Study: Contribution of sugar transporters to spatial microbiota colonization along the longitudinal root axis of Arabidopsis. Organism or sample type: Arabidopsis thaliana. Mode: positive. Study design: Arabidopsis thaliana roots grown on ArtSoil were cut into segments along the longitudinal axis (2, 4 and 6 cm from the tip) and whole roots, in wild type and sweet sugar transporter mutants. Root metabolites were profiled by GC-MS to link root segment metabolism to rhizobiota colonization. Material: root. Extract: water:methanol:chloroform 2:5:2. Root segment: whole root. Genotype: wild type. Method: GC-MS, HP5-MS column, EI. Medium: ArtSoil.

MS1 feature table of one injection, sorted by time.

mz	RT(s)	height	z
99.024	512	5.2e3	-
105.979	512	5.1e3	-
198.974	512	5.1e3	-
197.987	512	4.7e3	-
158.977	512	4.7e3	-
154.010	512	4.6e3	-
319.356	512	4.5e3	-
73.375	512	4.4e3	-
96.005	512	4.4e3	-
62.011	512	3.9e3	-
73.395	512	3.9e3	-
359.048	512	3.5e3	-
224.062	512	4.6e3	-
387.142	512	4.5e3	-
71.085	516	6.0e3	1
85.101	516	3.6e3	-
154.993	517	5.0e3	-
181.008	518	4.6e3	-
228.065	519	3.5e3	-
183.048	520	4.7e3	-
71.085	520	4.9e3	1
429.092	521	4.5e3	1
341.019	521	9.7e3	1
231.088	521	6.6e3	-
180.048	522	2.4e4	1
136.058	522	1.4e4	1
78.030	522	1.3e4	-
106.029	522	6.6e3	-
181.044	524	5.4e3	1
130.068	524	1.3e4	-
219.111	524	7.3e3	1
117.072	524	7.2e3	-
158.136	524	1.1e4	1
146.098	524	3.9e3	-
71.085	525	5.1e3	1
142.105	527	9.0e3	-
341.019	528	9.1e3	1
429.090	528	5.2e3	-
69.069	528	3.5e3	-
245.065	530	3.8e3	-
276.127	533	9.1e3	1
250.131	533	3.6e3	-
248.131	534	2.7e4	-
86.042	534	1.6e4	1
100.057	534	8.7e3	-
133.047	534	7.7e3	-
130.060	534	4.2e3	-
129.037	534	1.6e4	-
131.036	534	1.1e4	1
133.015	534	8.8e3	-
173.062	534	7.7e3	-
150.054	534	6.6e3	-
172.055	535	1.9e4	-
61.011	535	6.0e3	-
72.039	535	4.8e3	-
151.045	535	4.0e3	1
113.042	535	3.8e3	-
116.031	535	3.7e3	-
207.033	538	1.1e4	1
310.972	538	6.6e3	1
345.017	538	6.2e3	-
191.001	538	4.7e3	2
432.088	538	1.5e4	1
250.971	538	4.5e3	-
413.058	538	4.1e3	-
267.002	538	3.7e3	1
281.130	540	2.7e4	1
134.043	540	2.3e4	1
112.054	540	1.7e4	-
110.022	540	1.0e4	-
71.085	540	1.0e4	1
267.114	540	9.6e3	1
223.102	540	4.5e3	-
63.007	540	3.7e3	-
130.068	540	3.6e3	-
185.110	540	3.5e3	-
84.043	540	3.5e3	-
184.040	541	2.2e4	1
224.108	541	1.6e4	1
90.034	541	1.3e4	-
60.025	541	8.1e3	-
108.026	541	6.4e3	1
85.101	541	6.4e3	1
132.062	541	6.3e3	-
69.068	541	4.1e3	-
223.100	541	4.0e3	-
254.114	541	3.6e3	1
180.048	541	1.5e4	1
136.057	541	6.7e3	1
341.018	545	5.5e3	1
186.055	548	4.9e3	1
227.083	548	2.4e4	1
100.058	548	7.2e3	-
202.072	548	5.4e3	-
186.057	549	4.4e3	1
102.050	549	1.4e4	-
103.056	549	1.2e4	-
130.049	549	9.5e3	-
217.074	549	8.5e3	-
89.042	549	4.8e3	1
